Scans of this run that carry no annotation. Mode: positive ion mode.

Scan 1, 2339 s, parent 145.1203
57.9380 24
58.9443 8
62.9309 100
77.0418 5
78.0453 35
82.0393 14
90.0409 20
102.0373 11
129.0540 12

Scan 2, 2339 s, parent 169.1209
56.0547 6
115.0588 100
167.0728 32

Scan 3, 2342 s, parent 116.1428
53.0077 7
53.0463 2
57.9359 11
58.0678 3
59.9312 3
68.0529 6
70.0665 100
74.9375 33
74.9516 4
79.0534 3

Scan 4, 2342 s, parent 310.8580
59.0506 26
80.9493 30
107.9677 27
133.0873 19
149.1093 82
221.0847 100

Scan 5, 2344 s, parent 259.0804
57.0768 98
101.0625 22
134.0980 100
191.0777 90

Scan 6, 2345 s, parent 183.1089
51.9435 3
55.9379 5
56.9464 19
62.9671 17
67.9381 21
69.0369 12
77.0421 26
80.9770 67
89.0344 14
96.0582 11
96.9379 40
97.9702 18
98.9846 100
105.0327 15
114.0466 8
115.0538 24
138.0679 13
140.0532 4
141.0596 22
142.0730 4
168.0683 29
181.0776 5

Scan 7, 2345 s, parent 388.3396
73.0493 30
101.0637 3
129.0511 3
133.0134 4
149.0448 4
178.9616 4
190.9977 3
205.0138 5
222.9434 4
248.9827 5
248.9990 3
250.9672 35
265.0159 4
266.9977 100
268.9810 4
281.0480 26
281.0636 4
285.0129 8
339.0450 5
355.0714 73
371.0944 14
371.1309 6

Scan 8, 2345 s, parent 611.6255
73.0475 9
147.0638 8
158.0153 4
221.0735 13
221.0865 15
250.9675 3
266.9894 22
267.0032 14
267.9911 16
281.0479 35
282.0511 14
282.2834 25
283.2861 3
299.2983 6
300.3112 9
309.3314 9
310.3126 9
311.3153 9
327.9511 3
355.0512 5
355.0745 100
356.0552 31
356.0751 53
371.0992 13
401.9890 40
415.0162 20
566.5648 84
575.3569 4
578.1147 12

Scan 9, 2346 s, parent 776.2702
73.0553 10
177.1078 16
207.0305 23
209.0349 35
221.0824 48
222.0868 68
223.0867 100
224.0695 6
341.0168 30
355.0901 60
371.1031 8
371.1259 70
445.1092 25
446.1489 8
644.9056 41

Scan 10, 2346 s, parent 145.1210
57.9376 13
57.9406 7
62.9322 100
69.0382 9
71.0532 10
76.0308 15
77.0432 7
84.9465 5
103.9566 11
116.0557 33
129.0531 13
142.0650 13
143.0597 7

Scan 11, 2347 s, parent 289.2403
57.0729 59
61.9288 14
93.0673 34
109.0942 18
145.1042 84
184.8898 71
204.0557 100

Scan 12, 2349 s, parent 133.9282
50.0175 10
51.0253 19
57.9380 46
59.9324 7
61.0319 10
63.0257 5
64.9287 100
65.0447 7
66.0471 6
67.0460 11
70.0791 10
74.0751 5
74.9359 12
77.0413 41
78.0387 10
78.0451 5
79.0522 18
79.0573 12
80.0453 6
80.0617 5
86.1079 5
87.1050 13
90.0466 10
91.0564 25
92.9041 52
93.0569 6
93.0610 10
104.0558 6
104.9538 9
105.0687 14
106.0665 43
107.0617 7
117.0538 37
118.0634 50
119.0741 17
132.0795 29

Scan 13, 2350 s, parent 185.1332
57.9376 100
58.9445 29
73.9307 13
84.9443 9
85.9417 12
98.9614 72
99.9656 11
102.9302 3
114.9572 4
126.9661 9
130.9528 15
143.9675 3

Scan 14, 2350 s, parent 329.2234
98.9849 100
174.9974 10
181.0871 10

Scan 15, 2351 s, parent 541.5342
256.2656 5
283.2661 8
284.2628 8
541.5422 100

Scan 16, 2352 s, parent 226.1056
55.0606 4
57.9389 39
67.0562 5
77.0369 15
80.9557 20
98.9647 100
99.9680 22
116.9746 6
143.9572 33
167.0663 14
168.0793 21
211.1144 32

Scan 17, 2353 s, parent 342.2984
55.0612 100
65.0439 31
92.0565 57
95.0884 19
152.0626 71
153.0610 74
153.0732 48
165.0632 25
274.1378 32

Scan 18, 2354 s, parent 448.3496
71.0894 2
149.0252 100
150.0178 32
150.0278 26
150.0374 6

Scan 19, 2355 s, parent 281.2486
55.0584 13
57.0715 9
65.0389 9
66.0437 6
69.0362 14
73.0542 10
80.9545 7
83.0870 10
91.0579 14
93.0361 27
94.0447 7
95.0465 7
121.0312 12
122.0289 12
123.0319 19
128.0572 9
129.0677 4
133.1005 13
149.0282 88
150.0127 14
150.0296 99
151.0291 100
184.0446 5
195.0001 21
202.0459 78
203.0604 54

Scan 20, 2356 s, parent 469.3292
81.0732 8
329.1682 17
329.1764 100

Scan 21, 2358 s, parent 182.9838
55.9390 26
56.9452 100
67.9356 29
72.9378 7
80.9774 31
96.9427 11
97.9705 67
98.9868 77
115.0575 60
140.9490 9
154.0603 14
154.0682 10
168.0647 5

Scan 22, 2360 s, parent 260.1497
128.0578 100
133.0874 34

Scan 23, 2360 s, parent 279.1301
57.0740 2
65.0413 4
77.0408 4
93.0344 5
121.0279 9
149.0233 100
171.0359 2
173.0545 4
183.0342 2
201.0469 36

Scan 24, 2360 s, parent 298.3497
73.0312 7
185.1335 4
192.0023 8
249.9905 27
266.0238 22
282.0570 21
298.3467 100

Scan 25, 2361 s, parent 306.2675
55.0575 19
55.0648 6
57.0736 6
58.0705 6
73.0632 54
80.9456 57
92.0605 49
171.1381 100
184.8888 46
213.2431 37
248.0860 27

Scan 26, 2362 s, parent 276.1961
51.0277 14
59.0338 24
70.0668 34
77.0444 9
79.0579 27
80.9469 18
107.9688 21
115.0958 54
117.0755 33
130.0845 34
171.1193 79
173.0492 26
178.9692 54
202.0479 43
203.0441 100
203.0580 43
206.9721 43

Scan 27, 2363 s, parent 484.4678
228.2386 27
255.2293 100
256.2488 14
284.2701 45

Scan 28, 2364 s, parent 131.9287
55.0596 5
55.9375 15
56.0538 29
57.0614 44
62.9288 41
69.0755 27
70.0668 11
77.0363 11
86.0953 100
90.9065 31

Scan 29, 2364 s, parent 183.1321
51.9401 7
51.9466 7
55.9371 34
56.9457 100
67.9372 24
72.9399 14
77.0388 11
80.0542 5
80.9752 33
85.9457 6
96.9396 36
97.9710 87
98.9853 21
115.0481 7
141.9580 42
167.0564 12

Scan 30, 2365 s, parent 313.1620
55.0607 7
77.0419 8
91.0542 54
109.0707 30
149.0246 75
151.0936 12
271.1691 93
313.1644 100

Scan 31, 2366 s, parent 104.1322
58.0675 100
59.0720 52
60.0783 2
60.0842 12
73.0844 13
74.0970 9
76.1088 5

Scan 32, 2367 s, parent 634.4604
67.0573 8
133.0833 22
282.2750 48
306.2093 50
308.8586 66
634.4682 100

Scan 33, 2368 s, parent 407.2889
361.3253 100
361.3575 6

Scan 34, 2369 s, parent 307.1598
82.9894 63
149.0256 100
307.1595 80

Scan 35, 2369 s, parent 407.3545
360.3345 3
361.3086 3
361.3338 100
407.3601 14

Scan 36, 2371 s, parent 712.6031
80.9512 3
411.3004 33
439.3528 30
695.5154 47
712.6132 100

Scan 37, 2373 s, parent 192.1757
65.0417 15
91.0537 53
103.0542 5
106.0665 19
108.0047 24
109.0103 25
119.0499 92
120.0790 21
121.0910 10
130.0612 21
148.0215 17
149.0318 100
150.0407 17
162.0361 87
163.0459 43
192.1753 23

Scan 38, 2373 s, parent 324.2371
201.0445 57
279.0959 100
324.2347 22

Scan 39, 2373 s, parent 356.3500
73.0319 24
133.0842 48
166.0765 54
179.0825 37
231.8625 85
255.8600 100
267.9968 23
338.3339 77

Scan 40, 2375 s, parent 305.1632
58.0675 28
65.0446 4
91.0555 100
92.0620 30
212.2371 7
213.2339 27
213.2475 45

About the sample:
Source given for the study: vinegar
Acquired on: Agilent 5977B,  TripleTOF5600
Material: commercial vinegar
Data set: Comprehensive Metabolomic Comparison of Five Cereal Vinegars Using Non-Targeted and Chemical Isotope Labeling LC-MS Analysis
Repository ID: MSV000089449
